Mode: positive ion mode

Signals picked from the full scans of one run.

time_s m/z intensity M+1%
47 1334.373 5.3e1 -
48 122.921 1.0e3 -
48 292.845 1.0e3 -
48 208.884 5.7e2 -
48 124.924 2.3e2 -
48 376.810 8.9e1 -
48 1132.456 8.9e1 56
48 293.857 6.1e1 -
49 208.972 7.3e2 -
49 212.847 3.5e2 -
49 214.850 9.0e1 -
49 185.032 4.5e2 -
49 105.110 9.0e1 -
50 134.046 6.3e1 -
50 184.072 1.4e2 -
50 305.134 1.0e2 -
51 148.057 5.3e2 -
51 130.046 4.2e2 8
51 104.070 1.2e2 -
51 102.055 1.2e2 -
52 147.075 2.3e2 -
52 215.020 9.5e1 -
52 219.025 1.1e2 -
54 455.115 2.9e2 -
55 293.060 4.2e2 -
55 263.014 4.5e2 -
55 116.068 3.8e2 -
55 247.045 8.5e1 -
56 543.125 7.6e2 20
56 382.079 6.7e2 -
56 383.078 4.7e2 -
56 365.103 4.2e2 -
56 335.063 3.9e2 15
56 723.189 3.2e2 -
56 685.231 1.1e2 -
56 163.060 1.1e2 -
56 523.188 9.6e1 -
56 527.150 6.9e1 -
56 558.079 6.8e1 -
56 1054.312 5.9e1 -
57 145.049 1.6e2 -
57 123.055 1.0e2 -
57 279.046 7.7e1 -
57 348.066 6.6e2 -
57 484.114 1.4e2 -
57 277.108 1.3e2 -
57 739.151 1.1e2 -
57 576.099 1.0e2 30
57 489.185 1.0e2 -
57 279.048 7.1e1 -
57 261.036 6.9e1 -
57 476.160 6.4e1 -
58 396.034 9.4e1 37
58 384.088 7.3e1 -
58 837.119 6.2e1 -
59 516.996 7.2e1 -
62 396.029 5.3e1 -
63 277.968 6.6e1 -
67 277.971 1.1e2 -
70 276.115 5.7e1 -
71 276.121 5.7e1 -
76 263.018 5.3e1 -
77 118.085 1.3e2 8
79 348.066 7.4e2 14
79 348.069 4.8e2 21
81 185.006 6.0e1 -
85 150.057 1.3e2 -
86 133.032 9.6e1 -
88 169.012 2.2e2 -
88 113.025 7.6e1 -
88 125.024 6.1e1 -
89 242.991 1.5e2 -
89 141.018 5.9e1 -
89 222.063 5.4e1 -
89 337.087 2.3e2 -
89 322.086 8.6e1 31
89 449.974 7.8e1 -
89 337.594 7.6e1 -
90 147.030 5.3e1 -
90 393.980 3.9e2 17
90 437.971 2.8e2 -
90 438.977 2.8e2 -
90 129.017 2.8e2 -
90 139.002 2.5e2 -
90 409.014 9.5e1 -
90 440.979 9.3e1 -
90 111.008 8.6e1 -
90 215.017 6.4e1 -
91 157.015 5.2e1 -
91 230.990 5.2e1 -
95 130.050 5.5e1 -
99 322.079 5.8e1 28
104 123.043 2.2e2 -
104 165.053 1.9e2 12
109 141.959 7.4e1 -
109 643.172 5.4e1 -
109 322.082 1.9e2 31
110 158.963 6.9e1 -
110 332.134 1.9e2 -
111 113.033 9.1e1 -
113 182.077 5.3e2 18
113 165.052 4.0e2 -
113 307.077 3.3e2 32
113 136.075 2.6e2 -
113 613.154 2.4e2 -
113 123.044 9.6e1 -
113 484.110 8.6e1 -
113 147.043 8.5e1 -
114 346.054 1.4e2 -
114 166.059 5.2e1 -
114 101.023 1.5e2 7
114 289.971 7.6e1 -
118 348.069 2.0e2 -
119 136.061 2.3e2 -
120 269.105 1.9e2 -
123 132.097 5.2e2 -
123 152.057 1.1e2 -
123 133.106 6.4e1 -
123 284.099 5.5e1 -
126 158.964 6.4e1 -
128 346.111 6.8e1 -
130 229.155 6.4e1 17
131 261.144 5.9e1 -
132 113.963 5.8e1 -
137 130.967 5.3e1 -
138 141.959 5.5e1 -
149 113.965 6.0e1 -
150 141.958 5.5e1 -
154 167.090 1.3e2 -
154 121.084 1.1e2 -
154 121.086 8.0e1 -
159 384.111 7.3e1 -
162 281.151 5.3e1 -
165 219.131 7.9e1 -
167 113.963 5.7e1 -
172 203.139 5.9e1 -
176 474.169 2.3e2 -
176 113.965 5.9e1 -
178 128.953 5.5e1 -
184 501.124 7.0e1 -
187 235.140 1.1e2 -
189 448.190 3.0e2 24
193 205.096 2.5e2 -
193 189.076 7.0e1 -
196 561.239 1.0e2 -
197 113.965 6.5e1 -
201 231.171 9.9e1 12
202 130.967 6.3e1 -
215 438.183 5.3e1 -
217 581.140 2.8e3 28
217 613.135 5.5e1 -
220 177.056 7.6e1 -
228 581.135 4.9e3 38
228 595.158 8.6e1 28
228 613.137 1.2e2 25
228 634.053 7.3e1 -
228 1161.277 7.2e1 83
228 607.594 5.3e1 -
229 580.137 1.5e2 -
229 1214.196 7.4e1 92
229 579.129 9.5e1 -
230 406.161 5.3e1 30
231 158.962 1.1e2 -
234 565.144 2.4e3 30
234 547.143 6.7e1 -
234 233.085 7.4e1 -
236 449.103 1.4e2 -
236 643.144 1.0e2 -
236 664.068 1.3e2 -
236 610.150 1.2e2 -
236 665.070 9.7e1 -
237 611.151 3.6e3 39
237 515.133 5.8e1 -
240 595.159 8.5e1 -
242 337.056 6.6e1 -
244 566.151 2.1e3 24
244 547.141 1.8e2 26
244 618.056 9.1e1 -
244 1182.203 8.1e1 -
244 1129.300 7.8e1 -
244 664.067 7.3e1 -
244 665.072 5.2e1 -
245 587.132 5.2e1 -
245 956.118 7.4e1 82
246 437.987 1.2e2 -
246 341.078 9.5e1 -
246 731.041 8.1e1 -
247 434.010 8.7e1 21
247 611.158 8.0e1 -
247 1068.105 7.2e1 73
248 449.102 1.0e3 27
248 448.096 5.4e1 -
248 451.118 6.5e1 -
250 565.145 3.1e3 29
250 547.142 1.1e2 -
254 595.160 7.9e2 -
256 236.181 2.6e2 -
257 595.156 3.8e3 36
258 433.111 1.4e2 -
258 1242.211 5.7e1 104
258 648.076 1.5e2 -
258 649.080 1.2e2 -
261 480.218 2.4e2 -
264 757.189 2.0e3 36
264 565.153 8.0e1 34
265 787.199 2.4e3 37
266 626.173 1.6e3 25
266 482.234 2.5e2 -
266 679.084 8.6e1 -
266 463.121 8.1e1 -
266 678.086 1.1e2 -
267 535.142 1.9e2 29
268 481.222 5.4e1 -
270 128.953 5.8e1 -
272 683.139 4.2e2 34
274 433.110 1.6e2 -
274 130.968 6.3e1 -
280 339.070 1.9e2 -
280 341.139 7.3e1 -
280 520.192 6.5e1 -
280 358.137 6.4e1 -
280 503.188 2.6e2 29
280 757.189 1.1e2 36
280 311.127 7.6e1 -
280 323.129 6.1e1 -
280 593.148 5.6e1 -
281 158.962 1.2e2 -
283 147.043 5.8e1 -
283 463.121 1.7e2 -
284 141.959 5.3e1 -
285 449.102 1.5e2 23
285 111.019 5.4e1 -
286 130.965 5.4e1 -
286 339.071 8.8e1 -
291 801.215 4.7e3 34
291 854.122 6.9e1 -
292 855.136 6.4e1 -
292 741.194 1.4e3 37
293 771.206 4.8e3 36
293 331.078 3.9e2 -
293 493.129 3.4e2 25
293 177.054 7.0e1 -
293 825.118 8.1e1 45
293 824.124 6.5e1 -
295 655.186 2.1e2 31
297 515.152 1.4e2 -
301 130.967 6.4e1 -
302 639.188 7.4e2 32
303 639.183 7.0e2 34
306 577.150 2.2e2 27
307 626.181 6.1e1 30
307 625.168 1.6e2 -
308 741.197 1.7e2 -
309 801.214 6.9e1 -
311 771.206 1.9e2 38
316 353.086 2.1e2 -
316 859.186 3.5e2 39
318 493.121 3.4e3 30
318 985.249 4.1e2 51
318 1038.163 7.6e1 -
318 331.081 7.0e1 13
319 492.130 7.6e1 -
319 592.049 6.2e1 -
320 214.181 8.9e1 -
331 113.967 5.9e1 -
332 493.131 3.1e2 26
332 745.196 7.5e1 37
332 719.210 3.9e2 38
333 689.200 3.1e2 38
333 515.148 1.3e2 -
340 801.217 1.7e2 48
343 689.201 3.4e2 35
346 111.020 5.8e1 -
347 411.038 1.5e2 -
347 130.967 7.5e1 -
348 113.964 7.4e1 -
350 557.160 1.6e2 -
352 186.956 5.3e1 -
365 128.952 6.9e1 -
369 689.204 7.1e1 40
370 158.962 1.4e2 -
377 128.955 5.8e1 -
382 128.951 5.9e1 -
385 761.221 8.7e2 42
385 557.160 4.2e2 -
385 796.259 2.0e2 -
385 873.171 9.3e1 43
385 801.212 7.5e1 -
389 130.967 6.9e1 -
393 128.953 6.8e1 -
402 113.965 7.1e1 -
416 186.959 5.3e1 -
422 186.959 5.3e1 -
423 158.962 1.5e2 -
425 141.962 5.3e1 -
425 331.079 4.6e2 -
427 332.089 9.8e1 22
428 527.149 1.7e2 -
430 710.364 2.3e2 66
430 364.134 1.7e2 33
430 293.211 2.9e2 25
430 351.214 2.1e2 -
430 276.203 1.1e2 -
430 294.212 7.8e1 -
430 266.062 6.1e1 -
431 195.138 1.3e2 -
431 713.371 7.5e1 -
435 130.966 7.2e1 -
437 113.965 7.2e1 -
439 527.153 9.6e1 -
446 130.967 6.9e1 -
449 186.958 6.3e1 -
449 128.952 6.1e1 -
455 366.153 8.3e1 -
456 277.216 2.2e2 -
456 353.228 2.2e2 -
456 717.401 1.1e2 -
456 149.134 9.1e1 -
456 714.394 3.2e2 72
456 195.137 2.3e2 15
456 385.167 8.9e1 -
456 354.241 6.1e1 -
457 295.226 3.4e2 -
457 307.086 9.8e1 -
457 387.172 6.7e1 -
459 128.953 5.6e1 -
462 482.232 1.9e2 -
462 269.084 1.1e2 -
462 197.154 1.1e2 -
463 161.132 2.6e2 15
463 279.094 1.1e2 22
463 271.087 7.5e1 -
463 238.065 1.2e2 -
463 483.232 9.9e1 -
463 180.146 6.8e1 -
475 158.964 1.3e2 13
477 549.302 9.3e1 -
480 158.962 1.5e2 -
482 130.968 7.2e1 -
493 186.957 6.1e1 -
495 128.952 7.1e1 -
498 228.195 5.7e1 27
504 141.959 5.6e1 -
505 128.956 5.6e1 -
506 113.965 7.2e1 -
506 130.967 6.7e1 -
517 141.962 5.5e1 -
533 141.960 5.2e1 -
534 128.952 5.5e1 -
545 186.958 5.6e1 -
547 418.221 1.3e2 -
548 387.175 8.8e2 28
548 105.070 1.3e2 -
548 404.209 1.1e2 -
548 409.162 1.0e2 29
548 474.252 9.2e1 33
548 466.222 7.8e1 -
548 267.124 6.4e1 -
548 432.236 2.2e2 30
548 121.066 7.9e1 -
556 130.968 5.5e1 -
559 128.954 5.4e1 -
570 158.964 1.1e2 -
579 158.962 1.1e2 -
589 128.952 5.4e1 -
589 141.963 5.3e1 -
610 113.964 6.3e1 -
618 353.269 2.2e2 26
618 694.392 1.1e2 -
618 497.304 9.1e1 31
618 730.276 8.8e1 -
618 659.352 8.2e1 35
618 367.144 6.0e1 -
624 113.965 5.3e1 -
626 476.276 1.3e2 -
626 476.272 1.1e2 39
629 518.320 5.4e2 34
634 699.354 1.3e2 42
635 353.267 3.2e2 -
635 694.397 1.6e2 38
635 261.223 5.7e1 -
635 730.279 1.3e2 48
635 335.259 5.4e1 -
640 476.274 2.6e2 -
641 158.960 8.5e1 -
642 158.963 8.9e1 -
643 518.317 7.1e2 31
658 278.225 6.6e1 -
659 277.215 3.5e2 -
668 333.241 2.9e2 31
668 505.250 8.9e1 -
668 487.244 5.8e1 -
670 113.965 5.8e1 -
671 158.961 7.6e1 -
673 478.290 2.7e2 24
675 158.963 7.2e1 -
676 520.334 9.7e2 27
678 579.280 1.4e2 -
680 353.272 1.1e2 -
682 522.278 1.1e2 -
